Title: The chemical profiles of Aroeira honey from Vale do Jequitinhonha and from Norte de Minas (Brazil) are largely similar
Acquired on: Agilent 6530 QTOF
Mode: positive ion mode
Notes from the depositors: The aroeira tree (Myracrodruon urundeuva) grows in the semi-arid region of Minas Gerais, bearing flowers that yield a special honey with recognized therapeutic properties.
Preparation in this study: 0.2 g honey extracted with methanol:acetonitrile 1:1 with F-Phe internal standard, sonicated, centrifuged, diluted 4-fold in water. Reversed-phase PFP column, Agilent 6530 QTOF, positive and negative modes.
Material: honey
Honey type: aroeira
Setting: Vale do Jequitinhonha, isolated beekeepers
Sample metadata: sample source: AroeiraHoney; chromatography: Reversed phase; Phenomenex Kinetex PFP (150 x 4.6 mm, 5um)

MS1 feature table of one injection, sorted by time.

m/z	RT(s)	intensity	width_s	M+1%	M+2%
277.131	703	4.0e3	5	22	-
318.121	703	2.2e3	5	-	-
240.136	703	1.5e3	3	-	-
162.110	703	1.0e3	6	-	-
373.182	704	2.4e3	8	-	-
243.119	704	2.0e3	5	-	-
186.146	704	1.6e3	24	-	-
313.169	704	1.5e3	4	-	-
130.063	705	2.2e3	6	-	-
331.169	705	1.7e3	5	-	-
456.181	705	1.4e3	6	-	-
179.068	705	1.2e3	21	-	-
392.285	705	1.2e3	5	-	-
410.148	706	2.2e3	5	-	-
255.116	706	1.1e3	4	-	-
148.111	706	3.4e3	69	-	-
142.120	706	1.5e3	8	-	-
251.123	706	1.4e3	6	-	-
111.090	706	1.3e3	5	-	-
441.796	706	1.2e3	5	-	-
415.156	706	1.2e3	7	-	-
179.143	706	1.1e3	6	-	-
295.164	706	1.0e3	4	-	-
201.121	707	1.9e3	27	-	-
271.111	707	1.7e3	9	-	-
105.042	707	1.6e3	6	-	-
167.104	707	1.3e3	6	-	-
312.118	707	1.2e3	4	-	-
149.110	707	1.1e3	3	-	-
311.109	707	1.7e3	4	-	-
353.122	707	1.7e3	5	-	-
281.095	707	1.2e3	8	-	-
427.138	707	1.1e3	6	-	-
107.047	708	3.9e3	4	-	-
175.022	708	3.6e3	4	-	-
249.041	708	3.2e3	4	-	-
288.977	708	3.1e3	4	-	-
368.095	708	3.1e3	3	-	-
232.027	708	2.7e3	5	-	-
359.019	708	2.6e3	4	-	-
402.084	708	2.2e3	3	-	-
207.048	708	1.9e3	4	-	-
194.990	708	1.9e3	3	-	-
209.045	708	1.8e3	7	-	-
307.110	708	1.7e3	13	-	-
306.098	708	1.6e3	4	-	-
289.148	708	1.5e3	5	-	-
344.143	708	1.4e3	6	-	-
147.982	708	1.4e3	4	-	-
218.047	708	1.2e3	6	-	-
362.151	708	1.1e3	4	-	-
384.189	708	1.1e3	7	-	-
453.170	708	1.0e3	7	-	-
213.038	708	1.0e3	6	-	-
401.086	708	1.0e3	3	-	-
251.088	708	9.8e2	4	-	-
379.106	708	3.7e3	4	40	-
363.120	708	3.7e3	5	31	-
469.153	708	3.3e3	5	29	-
217.050	708	3.0e3	4	-	-
233.073	708	2.2e3	5	-	-
235.060	708	2.2e3	4	-	-
479.117	708	2.2e3	3	-	-
371.063	708	2.2e3	6	-	-
221.029	708	1.7e3	5	-	-
151.110	708	1.4e3	11	-	-
305.062	708	1.3e3	5	-	-
255.056	708	1.2e3	7	-	-
355.169	708	1.0e3	8	-	-
358.011	708	1.0e3	2	-	-
123.097	709	3.8e3	60	-	-
262.237	709	3.1e3	6	-	-
194.972	709	2.5e3	4	-	-
221.027	709	2.2e3	3	-	-
365.030	709	2.1e3	3	-	-
223.020	709	1.5e3	4	-	-
198.127	709	1.5e3	5	-	-
251.029	709	1.5e3	3	-	-
325.116	709	1.4e3	3	-	-
369.100	709	1.3e3	4	-	-
263.122	709	1.3e3	9	-	-
336.101	709	1.1e3	6	-	-
376.200	709	1.1e3	10	-	-
321.122	709	3.2e3	5	33	-
237.107	709	2.9e3	5	-	-
313.176	709	2.0e3	16	-	-
153.125	709	1.7e3	6	-	-
273.172	709	1.3e3	2	-	-
179.104	709	1.3e3	6	-	-
389.199	709	1.2e3	5	-	-
209.114	710	4.0e3	5	-	-
369.150	710	3.3e3	3	-	-
111.042	710	3.0e3	6	-	-
289.098	710	2.9e3	6	-	-
135.115	710	2.3e3	3	-	-
381.138	710	2.2e3	4	-	-
253.101	710	2.1e3	5	-	-
270.113	710	1.8e3	7	-	-
139.004	710	1.3e3	16	-	-
299.091	710	1.3e3	4	-	-
